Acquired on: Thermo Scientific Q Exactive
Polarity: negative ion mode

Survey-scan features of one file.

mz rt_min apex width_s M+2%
155.002 1.03 7.7e5 2 -
187.861 1.03 1.1e5 2 -
300.968 1.09 1.4e5 54 -
116.072 1.17 8.7e5 20 -
171.139 1.17 3.2e5 20 -
74.024 1.17 1.6e5 14 -
165.041 1.17 1.3e5 23 -
256.236 1.17 1.3e5 19 -
548.015 1.17 1.2e5 20 -
326.110 1.17 1.2e5 21 -
171.102 1.18 2.0e5 30 -
157.087 1.18 1.9e5 33 -
169.087 1.18 1.8e5 32 -
150.002 1.18 1.3e5 27 -
118.918 1.23 1.2e5 42 -
293.176 1.40 6.0e5 64 -
111.020 1.40 3.3e5 30 -
74.024 1.40 1.4e5 13 -
95.952 1.51 4.5e5 56 -
112.955 1.62 2.4e5 56 -
250.981 1.75 1.1e5 47 -
235.953 1.80 2.7e5 44 -
273.127 1.95 6.9e5 7 -
500.102 1.95 1.9e5 8 -
498.930 1.95 1.8e5 11 -
258.103 1.95 1.1e5 7 -
100.946 1.95 3.3e5 11 -
222.093 1.95 1.2e5 7 -
268.041 1.96 1.1e5 8 -
259.111 1.97 3.5e5 6 -
321.044 1.97 2.5e5 12 -
302.138 1.97 1.2e5 7 -
301.093 1.97 1.1e5 7 -
295.130 1.97 3.2e5 7 -
489.277 1.97 2.6e5 15 -
287.114 1.99 1.3e5 11 -
308.137 2.00 4.1e5 8 -
288.122 2.00 3.4e5 8 -
421.226 2.00 9.0e5 11 4
217.976 2.00 5.8e5 14 6
309.174 2.00 2.0e5 9 -
307.111 2.00 1.6e5 12 -
289.130 2.01 4.7e5 7 -
305.049 2.01 4.6e5 11 5
465.304 2.01 2.9e5 10 -
220.968 2.01 1.2e5 13 -
281.125 2.02 6.7e5 6 -
295.111 2.02 3.5e5 9 -
243.033 2.02 1.2e5 12 -
294.122 2.02 1.1e5 16 -
315.127 2.03 3.5e5 6 -
317.142 2.03 1.1e5 7 -
294.104 2.04 1.2e5 8 -
474.285 2.04 3.8e5 12 -
250.145 2.04 3.4e5 10 -
239.997 2.04 2.7e5 17 -
216.994 2.04 2.5e5 6 -
267.109 2.04 2.3e5 6 -
296.065 2.04 1.2e5 7 -
315.109 2.04 1.1e5 10 -
303.127 2.05 2.6e5 9 -
481.299 2.05 2.2e5 10 -
417.210 2.05 1.3e5 7 -
212.002 2.05 1.1e5 13 -
281.059 2.06 9.2e5 6 -
316.135 2.06 5.0e5 9 -
301.130 2.06 3.1e5 10 -
309.127 2.06 3.1e5 11 -
280.040 2.06 1.9e5 6 -
483.169 2.06 8.9e5 9 -
485.282 2.06 6.4e5 10 6
249.149 2.06 1.8e5 8 -
310.135 2.06 1.7e5 9 -
323.168 2.07 1.4e5 7 -
302.101 2.07 1.2e5 10 -
302.119 2.07 1.1e5 11 -
308.119 2.07 5.4e5 8 -
309.629 2.07 1.1e5 11 -
296.119 2.08 7.6e5 7 -
309.153 2.09 1.2e5 8 -
246.075 2.10 2.5e5 7 -
296.621 2.10 2.4e5 8 -
201.023 2.10 2.1e5 14 -
323.124 2.10 2.0e5 7 -
315.137 2.10 1.7e5 8 -
283.110 2.10 1.7e5 7 -
215.997 2.10 1.4e5 15 -
537.324 2.10 1.2e5 7 -
324.132 2.11 2.8e5 9 -
316.117 2.11 2.0e5 10 -
653.301 2.11 1.9e5 7 -
842.505 2.11 1.9e5 6 -
299.630 2.11 1.8e5 7 -
497.294 2.11 1.8e5 8 -
230.997 2.11 1.7e5 14 -
547.282 2.11 1.3e5 9 -
297.127 2.11 5.2e5 10 -
839.486 2.11 4.1e5 7 -
304.135 2.11 1.5e5 8 -
263.583 2.11 1.1e5 5 -
321.174 2.12 3.3e5 6 -
223.134 2.13 5.5e5 7 -
840.489 2.13 2.4e5 7 -
247.083 2.13 2.3e5 6 -
317.212 2.13 1.6e5 5 -
294.627 2.13 1.3e5 5 -
230.013 2.14 2.4e5 11 -
297.243 2.14 1.7e5 5 -
841.501 2.14 3.3e5 7 -
105.920 2.14 1.7e5 15 -
315.196 2.14 1.6e5 6 -
287.620 2.14 1.5e5 5 -
817.501 2.14 1.3e5 6 -
868.516 2.14 1.3e5 7 -
471.149 2.14 1.2e5 7 -
761.216 2.14 1.1e5 4 -
284.606 2.14 1.1e5 6 -
243.992 2.15 5.1e5 13 -
268.997 2.15 2.0e5 9 -
339.044 2.15 1.6e5 11 -
224.997 2.15 1.4e5 10 -
280.612 2.15 6.2e5 6 -
560.235 2.15 1.2e5 6 -
269.212 2.16 1.9e5 5 -
290.083 2.16 2.7e5 6 -
257.176 2.16 2.4e5 5 -
373.181 2.16 1.6e5 5 -
434.238 2.16 1.4e5 5 -
221.118 2.16 1.3e5 7 -
183.175 2.17 1.4e5 5 -
229.181 2.17 1.2e5 6 -
432.221 2.18 8.2e5 6 -
303.109 2.18 5.2e5 7 -
217.017 2.18 3.2e5 8 -
281.620 2.18 1.5e5 5 -
240.017 2.18 1.4e5 8 -
277.598 2.18 1.2e5 6 -
255.088 2.19 3.5e5 6 -
293.612 2.19 2.3e5 12 -
551.268 2.19 1.7e5 7 -
451.273 2.19 1.6e5 5 -
308.129 2.19 1.1e5 7 -
203.002 2.20 4.6e5 8 -
209.118 2.20 2.1e5 6 -
317.125 2.20 1.1e5 15 -
241.072 2.21 7.0e5 5 -
249.078 2.21 3.6e5 5 -
294.620 2.21 3.4e5 11 -
300.619 2.21 2.6e5 16 -
207.102 2.21 1.2e5 5 -
343.249 2.21 1.1e5 6 -
307.627 2.22 3.3e5 7 -
304.117 2.22 2.0e5 15 -
239.129 2.22 1.9e5 6 -
483.151 2.22 1.4e5 6 -
299.612 2.23 1.2e5 10 -
207.012 2.24 2.8e5 7 -
513.288 2.24 2.0e5 12 -
234.064 2.24 1.6e5 5 -
247.072 2.24 1.1e5 6 -
475.181 2.25 2.3e5 7 -
269.131 2.25 1.1e5 6 -
301.627 2.26 2.5e5 6 -
221.083 2.26 1.8e5 5 -
313.239 2.27 1.6e5 5 -
308.635 2.29 3.5e5 9 -
430.332 2.29 3.3e5 4 -
665.314 2.29 1.2e5 8 -
271.228 2.29 1.9e5 6 -
246.007 2.30 4.7e5 17 -
181.087 2.30 2.8e5 10 -
416.317 2.30 1.6e5 5 -
232.024 2.30 1.3e5 6 -
637.283 2.30 2.8e5 10 -
137.024 2.30 1.4e5 6 -
426.301 2.30 1.4e5 5 -
473.165 2.31 3.2e5 8 -
594.222 2.31 1.9e5 7 -
402.301 2.31 1.9e5 5 -
275.593 2.31 1.1e5 5 -
769.502 2.31 9.6e5 6 17
396.348 2.31 8.5e5 5 -
312.133 2.31 2.4e5 5 -
309.137 2.31 1.5e5 7 -
277.145 2.32 2.0e5 10 -
525.252 2.32 2.0e5 7 -
366.345 2.32 7.2e5 5 -
392.317 2.32 1.9e5 5 -
250.027 2.32 1.1e5 5 -
423.220 2.33 2.4e5 5 -
168.066 2.33 1.1e5 4 -
360.200 2.34 4.8e5 4 -
255.212 2.34 2.5e5 4 -
169.087 2.34 2.1e5 6 -
337.168 2.34 1.8e5 2 -
465.267 2.34 1.5e5 4 -
655.472 2.34 9.6e5 4 -
263.130 2.34 3.4e5 6 -
339.217 2.34 3.1e5 5 -
96.960 2.34 2.5e5 8 -
348.141 2.34 2.3e5 4 -
473.257 2.34 1.4e5 5 -
386.200 2.34 1.3e5 3 -
337.311 2.35 9.3e5 5 -
357.279 2.35 8.4e5 5 -
363.327 2.35 7.5e5 5 -
333.280 2.35 5.7e5 6 -
297.108 2.35 4.0e5 6 -
73.029 2.35 3.4e5 79 -
368.316 2.35 2.6e5 4 -
351.326 2.35 2.3e5 3 -
325.311 2.35 2.2e5 5 -
359.296 2.35 1.6e5 4 -
285.186 2.35 1.2e5 3 -
269.139 2.35 4.1e5 7 -
339.326 2.35 3.3e5 5 -
225.113 2.35 2.7e5 7 -
285.596 2.35 2.3e5 5 -
296.118 2.35 1.9e5 6 -
350.175 2.35 1.7e5 4 -
287.202 2.35 1.7e5 6 -
367.358 2.35 1.4e5 5 -
335.295 2.36 3.6e5 4 -
345.243 2.36 3.1e5 4 -
659.504 2.36 2.5e5 3 -
325.217 2.36 2.5e5 7 -
382.332 2.36 2.3e5 5 -
316.633 2.36 2.1e5 5 -
355.167 2.36 2.0e5 5 -
323.295 2.36 1.9e5 6 -
512.267 2.36 1.6e5 7 -
394.332 2.36 1.6e5 5 -
529.283 2.36 1.5e5 9 -
319.227 2.36 1.2e5 3 -
637.519 2.36 1.1e5 2 -
553.319 2.36 1.1e5 3 -
543.262 2.36 1.1e5 6 -
473.282 2.36 6.3e5 7 -
657.488 2.36 4.6e5 3 -
635.503 2.36 3.0e5 3 -
321.172 2.36 2.7e5 6 -
457.153 2.36 2.6e5 4 -
124.991 2.36 2.1e5 10 -
283.128 2.36 1.8e5 2 -
381.337 2.36 1.5e5 4 -
324.200 2.36 1.2e5 2 -
295.769 2.36 1.2e5 3 -
638.286 2.36 1.2e5 7 -
239.201 2.36 1.1e5 4 -
288.609 2.37 7.6e5 6 -
363.210 2.37 3.7e5 6 -
358.283 2.37 3.0e5 3 -
304.408 2.37 2.2e5 3 -
348.159 2.37 2.0e5 3 -
372.185 2.37 1.5e5 2 -
255.992 2.37 1.4e5 3 -
509.257 2.37 1.4e5 3 -
459.344 2.37 1.4e5 7 -
73.250 2.37 1.3e5 4 -
634.283 2.37 1.2e5 1 -
358.169 2.37 1.1e5 2 -
629.457 2.37 6.9e5 3 -
274.190 2.37 5.1e5 5 -
399.220 2.37 2.9e5 5 -
229.196 2.37 2.0e5 4 -
342.175 2.37 1.7e5 11 -
194.057 2.37 1.2e5 2 -
284.112 2.38 5.4e5 2 -
481.282 2.38 2.2e5 2 -
335.653 2.38 2.2e5 5 -
650.278 2.38 1.8e5 4 -
425.236 2.38 1.7e5 3 -
691.330 2.38 1.4e5 9 -
581.551 2.38 1.4e5 3 -
613.520 2.38 9.4e5 4 26
182.046 2.38 5.4e5 8 -
96.960 2.38 3.6e5 3 -
327.049 2.38 3.6e5 3 -
199.097 2.38 3.2e5 4 -
339.209 2.38 2.0e5 4 -
593.550 2.38 2.0e5 2 -
468.621 2.38 1.6e5 4 -
107.050 2.38 1.5e5 2 -
284.424 2.39 5.2e5 6 -
263.013 2.39 2.8e5 7 -
315.127 2.39 2.0e5 2 -
257.227 2.39 2.0e5 6 -
95.952 2.39 2.0e5 5 -
331.190 2.39 1.9e5 2 -
474.231 2.39 1.9e5 4 -
303.398 2.39 9.4e5 6 -
609.488 2.39 5.4e5 5 -
341.269 2.39 3.3e5 6 -
591.535 2.39 3.0e5 3 -
576.230 2.39 2.6e5 5 -
519.440 2.39 2.5e5 4 -
289.217 2.39 2.5e5 6 -
259.969 2.39 2.2e5 2 -
277.028 2.39 1.7e5 4 -
316.971 2.39 1.7e5 3 -
255.133 2.40 7.9e5 6 -
191.180 2.40 6.3e5 5 -
480.278 2.40 6.0e5 4 -
468.120 2.40 4.5e5 5 -
393.241 2.40 3.3e5 6 -
603.441 2.40 3.1e5 4 -
293.248 2.40 3.0e5 6 -
303.607 2.40 2.9e5 4 -
339.290 2.40 2.8e5 4 -
421.299 2.40 2.4e5 4 -
138.056 2.40 2.0e5 3 -
866.505 2.40 1.9e5 2 -
453.231 2.40 1.9e5 4 -
569.278 2.40 1.7e5 4 -
370.169 2.40 1.6e5 4 -
294.619 2.41 6.8e5 7 -
286.272 2.41 6.2e5 5 -
84.951 2.41 3.5e5 7 -
317.249 2.41 3.1e5 7 -
299.259 2.41 2.1e5 5 -
561.489 2.41 8.3e5 4 -
254.623 2.41 8.2e5 6 -
327.959 2.41 5.9e5 5 -
189.165 2.41 5.7e5 4 -
335.152 2.41 5.5e5 6 -
581.457 2.41 4.3e5 4 -
381.058 2.41 3.4e5 5 -
271.228 2.41 2.5e5 5 -
553.519 2.41 2.3e5 5 -
319.264 2.41 2.2e5 4 -
143.071 2.41 2.0e5 2 -
515.410 2.41 2.0e5 2 -
289.617 2.42 6.2e5 6 -
557.456 2.42 5.8e5 4 -
511.272 2.42 4.9e5 6 -
517.425 2.42 2.2e5 2 -
457.331 2.42 2.1e5 4 -
397.205 2.42 2.0e5 6 -
327.420 2.42 1.9e5 4 -
377.236 2.42 3.5e5 5 -
100.004 2.42 3.3e5 4 -
247.170 2.42 2.5e5 5 -
366.210 2.42 2.3e5 4 -
525.488 2.42 2.2e5 3 -
163.040 2.42 1.8e5 2 -
285.613 2.42 1.8e5 2 -
351.220 2.43 9.3e5 6 -
303.066 2.43 4.4e5 2 -
375.220 2.43 3.5e5 5 -
301.053 2.43 2.8e5 3 -
509.456 2.43 2.1e5 3 -
533.457 2.43 1.6e5 3 -
135.118 2.43 1.5e5 2 -
280.387 2.43 1.5e5 5 -
681.259 2.43 1.4e5 5 -
156.963 2.43 1.1e5 7 -
578.245 2.43 4.8e5 5 -
249.185 2.43 3.8e5 4 -
558.461 2.43 2.1e5 3 -
275.045 2.43 1.9e5 6 -
446.326 2.43 1.7e5 3 -
475.180 2.43 1.4e5 5 -
259.969 2.43 1.3e5 4 -
256.367 2.44 4.3e5 5 -
256.102 2.44 3.6e5 3 -
309.170 2.44 2.8e5 4 -
487.342 2.44 2.4e5 3 -
339.253 2.44 2.1e5 6 -
149.024 2.44 1.9e5 3 -
366.969 2.44 1.8e5 3 -
325.274 2.44 1.2e5 2 -
275.201 2.44 7.7e5 5 -
265.217 2.44 2.6e5 5 -
263.013 2.44 2.2e5 8 -
348.159 2.44 2.1e5 2 -
370.154 2.44 2.0e5 2 -
313.238 2.44 2.0e5 4 -
393.267 2.44 2.0e5 3 -
509.257 2.44 1.4e5 2 -
201.150 2.44 1.3e5 2 -
251.201 2.45 7.1e5 4 -
451.150 2.45 2.9e5 7 -
239.201 2.45 2.7e5 6 -
479.410 2.45 2.6e5 3 -
251.013 2.45 2.1e5 8 -
367.166 2.45 1.8e5 3 -
294.985 2.45 1.8e5 6 -
238.189 2.45 1.7e5 2 -
298.942 2.45 1.6e5 2 -
353.306 2.45 1.2e5 3 -
499.363 2.45 1.1e5 2 -
357.149 2.45 3.8e5 4 -
207.139 2.45 2.4e5 5 -
255.630 2.45 2.3e5 5 -
497.456 2.45 1.5e5 1 -
375.256 2.45 1.3e5 3 -
473.257 2.45 1.3e5 2 -
242.220 2.46 6.5e5 5 -
237.185 2.46 4.3e5 5 -
349.167 2.46 3.0e5 5 -
